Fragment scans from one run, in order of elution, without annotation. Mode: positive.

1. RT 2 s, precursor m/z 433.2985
| m/z | rel. int. |
|---|---|
| 433.2969 | 36 |
| 326.3467 | 6 |
| 321.2607 | 8 |
| 317.0870 | 7 |
| 301.0959 | 10 |
| 299.7467 | 7 |
| 299.0795 | 21 |
| 297.1006 | 17 |
| 283.0854 | 19 |
| 281.1042 | 25 |
| 267.0894 | 27 |
| 248.9909 | 18 |
| 247.0114 | 61 |
| 232.9970 | 19 |
| 230.9793 | 14 |
| 229.0006 | 100 |
| 214.9845 | 26 |
| 213.0067 | 16 |
| 197.0110 | 16 |
| 160.9709 | 6 |
| 154.8684 | 6 |
| 141.1117 | 6 |
| 135.9524 | 6 |
| 83.8790 | 6 |
| 77.9925 | 5 |
| 72.0252 | 6 |
| 54.9858 | 5 |
| 54.0640 | 5 |

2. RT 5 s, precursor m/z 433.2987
| m/z | rel. int. |
|---|---|
| 433.2988 | 27 |
| 368.0751 | 6 |
| 347.9545 | 6 |
| 317.3614 | 6 |
| 317.0902 | 12 |
| 299.0792 | 20 |
| 297.1015 | 16 |
| 283.0862 | 19 |
| 281.1068 | 23 |
| 267.0891 | 26 |
| 259.8647 | 6 |
| 248.9912 | 16 |
| 247.0117 | 38 |
| 232.9973 | 20 |
| 229.0011 | 100 |
| 214.9859 | 19 |
| 213.0073 | 18 |
| 197.0122 | 7 |
| 196.2291 | 7 |
| 127.0570 | 6 |
| 125.8665 | 5 |
| 112.8879 | 7 |
| 72.0338 | 6 |

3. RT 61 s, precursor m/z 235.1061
| m/z | rel. int. |
|---|---|
| 235.1058 | 100 |
| 229.9259 | 7 |
| 225.0650 | 5 |
| 224.9269 | 8 |
| 211.9303 | 3 |
| 207.0537 | 28 |
| 207.0319 | 16 |
| 189.0426 | 2 |
| 181.0383 | 2 |
| 163.0271 | 6 |
| 163.0049 | 2 |
| 159.0090 | 2 |
| 154.9898 | 2 |
| 151.0387 | 55 |
| 131.9740 | 29 |
| 113.9633 | 17 |
| 111.0534 | 19 |

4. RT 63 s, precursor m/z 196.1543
| m/z | rel. int. |
|---|---|
| 190.9997 | 30 |
| 190.9862 | 24 |
| 185.9230 | 17 |
| 178.1227 | 24 |
| 172.9898 | 100 |
| 171.0121 | 66 |
| 163.8468 | 18 |
| 153.9979 | 30 |
| 149.1896 | 24 |
| 143.9627 | 15 |
| 133.9057 | 46 |
| 131.9748 | 31 |
| 130.9817 | 64 |
| 57.0604 | 15 |
| 55.9352 | 18 |

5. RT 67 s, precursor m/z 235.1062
| m/z | rel. int. |
|---|---|
| 235.1060 | 100 |
| 229.9261 | 6 |
| 224.9268 | 6 |
| 211.9285 | 4 |
| 207.0542 | 4 |
| 207.0315 | 5 |
| 182.9153 | 2 |
| 154.9905 | 2 |
| 151.0388 | 53 |
| 131.9740 | 24 |
| 113.9635 | 12 |
| 111.0533 | 18 |

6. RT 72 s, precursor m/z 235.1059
| m/z | rel. int. |
|---|---|
| 235.1058 | 100 |
| 229.9270 | 8 |
| 224.9274 | 6 |
| 217.1008 | 2 |
| 214.9150 | 2 |
| 211.9309 | 3 |
| 207.0546 | 3 |
| 207.0308 | 5 |
| 193.1228 | 2 |
| 182.9138 | 2 |
| 151.0388 | 50 |
| 131.9740 | 19 |
| 113.9634 | 9 |
| 111.0533 | 18 |

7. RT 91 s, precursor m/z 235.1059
| m/z | rel. int. |
|---|---|
| 235.1058 | 100 |
| 229.9265 | 9 |
| 224.9265 | 4 |
| 214.9122 | 2 |
| 211.9280 | 3 |
| 207.0524 | 3 |
| 207.0299 | 8 |
| 151.0387 | 47 |
| 148.9888 | 3 |
| 131.9740 | 17 |
| 113.9632 | 10 |
| 111.0532 | 18 |

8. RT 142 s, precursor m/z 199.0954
| m/z | rel. int. |
|---|---|
| 199.0951 | 100 |
| 193.9455 | 2 |
| 188.9195 | 4 |
| 182.8646 | 1 |
| 154.9133 | 1 |
| 148.9769 | 27 |
| 136.9042 | 8 |
| 130.9655 | 2 |
| 92.9037 | 1 |
| 79.0390 | 1 |

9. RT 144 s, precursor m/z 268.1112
| m/z | rel. int. |
|---|---|
| 263.0214 | 10 |
| 262.8966 | 12 |
| 245.0456 | 11 |
| 245.0110 | 42 |
| 244.9102 | 6 |
| 244.8860 | 100 |
| 234.9016 | 35 |
| 220.8848 | 3 |
| 216.9155 | 3 |
| 216.8910 | 15 |
| 159.9691 | 3 |
| 136.9046 | 3 |

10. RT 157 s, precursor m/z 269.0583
| m/z | rel. int. |
|---|---|
| 269.0572 | 5 |
| 264.0517 | 5 |
| 263.8944 | 4 |
| 246.0418 | 100 |
| 245.8856 | 12 |
| 244.8840 | 4 |
| 235.9001 | 5 |
| 228.0305 | 4 |

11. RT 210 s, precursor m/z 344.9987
| m/z | rel. int. |
|---|---|
| 344.9985 | 6 |
| 339.9928 | 39 |
| 321.9822 | 100 |
| 316.9769 | 41 |
| 303.9708 | 7 |
| 298.9662 | 24 |
| 250.9997 | 7 |
| 232.9890 | 11 |
| 220.9889 | 5 |

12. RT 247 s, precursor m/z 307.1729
| m/z | rel. int. |
|---|---|
| 307.1732 | 77 |
| 186.1397 | 8 |
| 185.1364 | 100 |

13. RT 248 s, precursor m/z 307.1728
| m/z | rel. int. |
|---|---|
| 307.1728 | 77 |
| 186.1396 | 8 |
| 185.1362 | 100 |

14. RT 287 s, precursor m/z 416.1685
| m/z | rel. int. |
|---|---|
| 416.1716 | 23 |
| 398.1614 | 3 |
| 372.1819 | 30 |
| 370.1663 | 17 |
| 354.1714 | 100 |
| 352.1556 | 35 |
| 350.1400 | 4 |
| 336.1607 | 23 |
| 312.1241 | 6 |
| 298.1089 | 5 |
| 286.1093 | 15 |
| 284.0934 | 6 |
| 272.0934 | 10 |
| 258.0774 | 5 |

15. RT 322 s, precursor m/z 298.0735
| m/z | rel. int. |
|---|---|
| 298.0732 | 6 |
| 293.0679 | 13 |
| 275.0572 | 100 |
| 257.0462 | 11 |
| 239.0359 | 5 |
| 201.0207 | 4 |

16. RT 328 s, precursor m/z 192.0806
| m/z | rel. int. |
|---|---|
| 192.0805 | 100 |
| 169.0644 | 20 |
| 168.9774 | 2 |
| 168.9460 | 4 |
| 152.0569 | 1 |
| 151.0534 | 1 |
| 140.9831 | 1 |

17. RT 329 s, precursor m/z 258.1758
| m/z | rel. int. |
|---|---|
| 169.0920 | 100 |
| 168.0886 | 62 |
| 167.0855 | 31 |

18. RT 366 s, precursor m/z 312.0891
| m/z | rel. int. |
|---|---|
| 312.0894 | 7 |
| 307.0833 | 24 |
| 289.0727 | 100 |
| 271.0620 | 18 |
| 253.0518 | 9 |
| 215.0358 | 6 |

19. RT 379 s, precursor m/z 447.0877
| m/z | rel. int. |
|---|---|
| 368.0213 | 59 |
| 347.9003 | 47 |
| 311.9246 | 70 |
| 293.9129 | 100 |
| 275.3304 | 53 |
| 257.2961 | 48 |
| 178.1536 | 42 |
| 167.9347 | 41 |
| 53.0834 | 31 |

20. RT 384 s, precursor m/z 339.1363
| m/z | rel. int. |
|---|---|
| 339.1382 | 10 |
| 329.1283 | 9 |
| 316.1201 | 100 |
| 311.1142 | 3 |
| 298.1094 | 33 |
| 64.0006 | 3 |

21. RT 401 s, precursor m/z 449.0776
| m/z | rel. int. |
|---|---|
| 449.0768 | 100 |
| 369.1501 | 5 |
| 332.3183 | 3 |
| 331.2817 | 4 |
| 327.9903 | 3 |
| 312.8820 | 2 |
| 285.1312 | 10 |
| 267.1196 | 4 |
| 241.8426 | 3 |
| 194.9520 | 3 |
| 169.8356 | 3 |
| 166.9510 | 3 |
| 149.0229 | 3 |
| 148.8139 | 3 |
| 137.8436 | 3 |
| 125.1582 | 2 |
| 79.9591 | 2 |
| 65.0028 | 2 |
| 63.9972 | 2 |
| 53.9717 | 3 |

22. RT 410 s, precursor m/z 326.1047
| m/z | rel. int. |
|---|---|
| 321.0983 | 23 |
| 303.0889 | 100 |
| 286.7265 | 6 |
| 285.0789 | 26 |
| 262.8517 | 7 |
| 251.2001 | 37 |
| 232.8773 | 7 |
| 229.9080 | 6 |
| 229.0512 | 14 |
| 188.8024 | 6 |
| 88.1176 | 6 |
| 76.0390 | 14 |
| 72.0783 | 7 |

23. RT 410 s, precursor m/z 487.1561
| m/z | rel. int. |
|---|---|
| 469.1525 | 14 |
| 461.7245 | 4 |
| 435.2927 | 3 |
| 413.1229 | 16 |
| 388.8849 | 3 |
| 317.0677 | 20 |
| 299.0565 | 18 |
| 284.0564 | 7 |
| 279.0524 | 14 |
| 261.1519 | 3 |
| 261.0415 | 100 |
| 245.1374 | 11 |
| 230.0687 | 3 |
| 227.1276 | 63 |
| 189.1096 | 6 |
| 148.9572 | 4 |
| 112.0985 | 3 |

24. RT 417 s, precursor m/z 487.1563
| m/z | rel. int. |
|---|---|
| 469.1519 | 20 |
| 413.1250 | 29 |
| 317.0676 | 22 |
| 299.0570 | 22 |
| 284.0590 | 8 |
| 279.0521 | 16 |
| 261.0418 | 100 |
| 245.1387 | 9 |
| 227.1277 | 92 |
| 189.1119 | 5 |

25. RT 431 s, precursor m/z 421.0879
| m/z | rel. int. |
|---|---|
| 421.0870 | 16 |
| 416.0815 | 100 |
| 398.0708 | 86 |
| 393.0657 | 48 |
| 380.0580 | 12 |
| 375.0554 | 11 |
| 355.0266 | 4 |

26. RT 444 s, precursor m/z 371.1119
| m/z | rel. int. |
|---|---|
| 371.1147 | 43 |
| 353.1044 | 35 |
| 335.0936 | 12 |
| 327.1252 | 5 |
| 309.1159 | 4 |
| 279.0885 | 4 |
| 266.0836 | 8 |
| 261.0782 | 32 |
| 243.0676 | 100 |
| 237.0050 | 5 |
| 225.0563 | 4 |
| 218.9946 | 10 |

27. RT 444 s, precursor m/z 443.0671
| m/z | rel. int. |
|---|---|
| 443.0701 | 13 |
| 438.0656 | 77 |
| 420.0551 | 100 |
| 415.0504 | 13 |
| 402.0436 | 14 |
| 362.9984 | 8 |
| 361.0195 | 15 |
| 80.9753 | 5 |

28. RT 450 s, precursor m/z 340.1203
| m/z | rel. int. |
|---|---|
| 340.1193 | 5 |
| 335.1156 | 32 |
| 317.1042 | 100 |
| 299.0934 | 53 |
| 281.0844 | 13 |
| 269.0835 | 13 |
| 258.7574 | 8 |
| 243.0681 | 17 |
| 171.8757 | 5 |
| 61.9203 | 4 |
| 60.0473 | 5 |
| 55.0069 | 5 |

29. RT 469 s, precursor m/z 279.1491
| m/z | rel. int. |
|---|---|
| 279.1490 | 100 |
| 273.8570 | 5 |
| 266.0979 | 1 |
| 245.8595 | 2 |
| 221.1148 | 1 |
| 199.9839 | 1 |
| 191.2389 | 2 |
| 187.1232 | 1 |
| 168.8185 | 1 |
| 156.0147 | 1 |
| 140.9142 | 1 |
| 116.1466 | 1 |
| 103.0559 | 1 |
| 91.0481 | 1 |
| 58.9608 | 1 |
| 56.9555 | 1 |
| 51.9496 | 1 |
| 51.0537 | 1 |

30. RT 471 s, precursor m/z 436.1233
| m/z | rel. int. |
|---|---|
| 436.1216 | 17 |
| 431.1177 | 78 |
| 413.1072 | 100 |
| 411.0905 | 5 |
| 395.0974 | 8 |
| 153.8024 | 4 |

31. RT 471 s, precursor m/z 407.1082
| m/z | rel. int. |
|---|---|
| 407.1036 | 10 |
| 402.1032 | 83 |
| 384.0925 | 100 |
| 379.0868 | 45 |
| 366.0876 | 13 |
| 361.0759 | 16 |
| 252.1278 | 6 |
| 129.8412 | 6 |
| 107.1351 | 5 |
| 101.8522 | 6 |
| 69.0450 | 5 |
| 67.0014 | 6 |

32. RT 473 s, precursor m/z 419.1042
| m/z | rel. int. |
|---|---|
| 419.1049 | 10 |
| 414.1022 | 63 |
| 396.0916 | 100 |
| 391.0866 | 9 |
| 378.0797 | 13 |
| 369.7026 | 4 |
| 349.0698 | 4 |
| 340.8440 | 6 |
| 321.8976 | 4 |
| 308.3366 | 4 |
| 199.0471 | 4 |
| 188.8884 | 4 |
| 163.2095 | 4 |
| 145.1065 | 4 |
| 134.0219 | 4 |
| 126.9189 | 4 |
| 100.9121 | 4 |
| 98.8977 | 3 |
| 91.0179 | 4 |
| 82.9014 | 3 |

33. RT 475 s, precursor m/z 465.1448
| m/z | rel. int. |
|---|---|
| 419.1177 | 11 |
| 406.1130 | 9 |
| 401.1075 | 16 |
| 383.0966 | 100 |
| 381.0814 | 6 |
| 365.0843 | 8 |
| 303.1403 | 13 |
| 292.9769 | 5 |
| 274.9674 | 4 |
| 256.9557 | 3 |

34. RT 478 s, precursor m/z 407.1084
| m/z | rel. int. |
|---|---|
| 407.1080 | 11 |
| 402.1027 | 76 |
| 384.0919 | 100 |
| 379.0865 | 69 |
| 366.0797 | 10 |
| 361.0757 | 20 |
| 347.1835 | 3 |
| 341.0492 | 4 |

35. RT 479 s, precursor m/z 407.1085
| m/z | rel. int. |
|---|---|
| 407.1068 | 18 |
| 402.1027 | 88 |
| 384.0913 | 100 |
| 379.0865 | 72 |
| 366.0810 | 12 |
| 361.0741 | 17 |
| 349.1948 | 4 |
| 347.1834 | 17 |
| 341.0484 | 5 |
| 319.2225 | 4 |
| 264.0770 | 3 |
| 256.3003 | 3 |
| 235.1295 | 5 |
| 214.7631 | 4 |
| 181.0138 | 3 |
| 148.1142 | 3 |
| 109.0669 | 4 |
| 95.0946 | 3 |
| 61.8996 | 3 |

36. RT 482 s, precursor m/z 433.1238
| m/z | rel. int. |
|---|---|
| 433.1244 | 12 |
| 428.1180 | 74 |
| 410.1077 | 100 |
| 405.1025 | 44 |
| 392.0956 | 14 |
| 387.0906 | 13 |
| 369.0804 | 3 |

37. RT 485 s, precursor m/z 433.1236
| m/z | rel. int. |
|---|---|
| 433.1237 | 13 |
| 428.1180 | 67 |
| 410.1073 | 100 |
| 405.1022 | 31 |
| 392.0959 | 11 |
| 387.0907 | 11 |

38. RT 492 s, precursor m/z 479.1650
| m/z | rel. int. |
|---|---|
| 466.5142 | 3 |
| 433.1308 | 30 |
| 420.1272 | 10 |
| 415.1237 | 24 |
| 397.1120 | 100 |
| 395.0968 | 5 |
| 379.1027 | 9 |
| 341.0486 | 5 |
| 335.0246 | 5 |
| 317.1549 | 37 |
| 273.9922 | 3 |
| 261.8263 | 3 |
| 233.0607 | 4 |
| 219.0457 | 8 |
| 124.9297 | 3 |
| 121.9102 | 3 |

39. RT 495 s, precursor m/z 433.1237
| m/z | rel. int. |
|---|---|
| 433.1230 | 17 |
| 428.1176 | 79 |
| 410.1069 | 100 |
| 405.1018 | 29 |
| 392.0952 | 13 |
| 387.0912 | 10 |

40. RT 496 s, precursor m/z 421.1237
| m/z | rel. int. |
|---|---|
| 421.1246 | 17 |
| 419.2223 | 4 |
| 416.1175 | 75 |
| 398.1068 | 100 |
| 393.1018 | 60 |
| 380.0959 | 11 |
| 375.0898 | 16 |
| 355.0666 | 6 |

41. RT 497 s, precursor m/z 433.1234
| m/z | rel. int. |
|---|---|
| 433.1232 | 14 |
| 428.1175 | 83 |
| 410.1069 | 100 |
| 405.1012 | 20 |
| 392.0943 | 14 |
| 387.0905 | 8 |

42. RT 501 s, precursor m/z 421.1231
| m/z | rel. int. |
|---|---|
| 421.1176 | 10 |
| 416.1171 | 74 |
| 398.1068 | 100 |
| 393.1007 | 42 |
| 380.0966 | 9 |
| 375.0910 | 12 |
| 360.8090 | 3 |
| 357.0754 | 4 |
| 355.0633 | 9 |
| 337.0523 | 8 |
| 103.0501 | 3 |

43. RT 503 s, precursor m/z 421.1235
| m/z | rel. int. |
|---|---|
| 421.1234 | 15 |
| 416.1178 | 77 |
| 398.1071 | 100 |
| 393.1018 | 36 |
| 380.0951 | 12 |
| 375.0909 | 10 |

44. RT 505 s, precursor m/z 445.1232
| m/z | rel. int. |
|---|---|
| 445.1245 | 14 |
| 440.1173 | 83 |
| 422.1066 | 100 |
| 417.1051 | 12 |
| 404.0988 | 14 |
| 399.2346 | 4 |
| 385.9618 | 4 |
| 348.0582 | 4 |
| 347.0268 | 6 |
| 303.1580 | 4 |
| 212.8186 | 4 |
| 184.8372 | 4 |
| 176.9865 | 5 |
| 149.1899 | 3 |
| 138.0472 | 4 |
| 124.0560 | 4 |
| 115.0553 | 3 |
| 103.1237 | 3 |

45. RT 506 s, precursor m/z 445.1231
| m/z | rel. int. |
|---|---|
| 445.1222 | 20 |
| 440.1174 | 84 |
| 422.1068 | 100 |
| 417.0998 | 16 |
| 404.0955 | 10 |
| 336.1251 | 3 |
| 289.2979 | 3 |
| 286.2214 | 4 |
| 260.8997 | 3 |
| 203.1134 | 3 |
| 183.9260 | 5 |
| 91.8790 | 3 |
| 89.9910 | 3 |
| 78.9917 | 3 |
| 63.0425 | 3 |

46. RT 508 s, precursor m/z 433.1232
| m/z | rel. int. |
|---|---|
| 433.1237 | 14 |
| 428.1172 | 78 |
| 410.1064 | 100 |
| 405.1016 | 22 |
| 392.0963 | 11 |
| 387.0892 | 7 |
| 367.0653 | 3 |

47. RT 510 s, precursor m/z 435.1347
| m/z | rel. int. |
|---|---|
| 435.1390 | 16 |
| 430.1327 | 90 |
| 412.1225 | 100 |
| 407.1173 | 56 |
| 394.1101 | 12 |
| 389.1063 | 17 |
| 369.0806 | 3 |
| 332.1507 | 4 |

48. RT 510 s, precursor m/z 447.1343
| m/z | rel. int. |
|---|---|
| 442.1327 | 84 |
| 424.1227 | 100 |
| 419.1162 | 35 |
| 406.1121 | 12 |
| 401.1071 | 9 |
| 389.2296 | 4 |
| 385.2717 | 4 |
| 359.2530 | 10 |
| 232.8002 | 3 |

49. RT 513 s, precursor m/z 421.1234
| m/z | rel. int. |
|---|---|
| 421.1253 | 6 |
| 416.1179 | 50 |
| 398.1069 | 63 |
| 393.1018 | 100 |
| 380.0985 | 6 |
| 375.0909 | 25 |
| 373.0764 | 4 |
| 355.0646 | 12 |
| 333.2390 | 5 |

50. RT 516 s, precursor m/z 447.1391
| m/z | rel. int. |
|---|---|
| 447.1390 | 15 |
| 442.1333 | 77 |
| 424.1227 | 100 |
| 419.1172 | 46 |
| 406.1109 | 13 |
| 401.1064 | 13 |

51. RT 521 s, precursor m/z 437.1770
| m/z | rel. int. |
|---|---|
| 432.1330 | 100 |
| 414.1223 | 60 |
| 409.1166 | 28 |
| 408.1187 | 4 |
| 396.1101 | 10 |
| 391.1071 | 6 |
| 357.1828 | 3 |
| 352.1778 | 4 |
| 334.1666 | 21 |
| 311.1510 | 3 |
| 247.0981 | 5 |
| 246.0896 | 4 |
| 233.0830 | 11 |
| 232.0747 | 4 |

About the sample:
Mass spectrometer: LTQ Orbitrap Elite
Run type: blank
Dataset: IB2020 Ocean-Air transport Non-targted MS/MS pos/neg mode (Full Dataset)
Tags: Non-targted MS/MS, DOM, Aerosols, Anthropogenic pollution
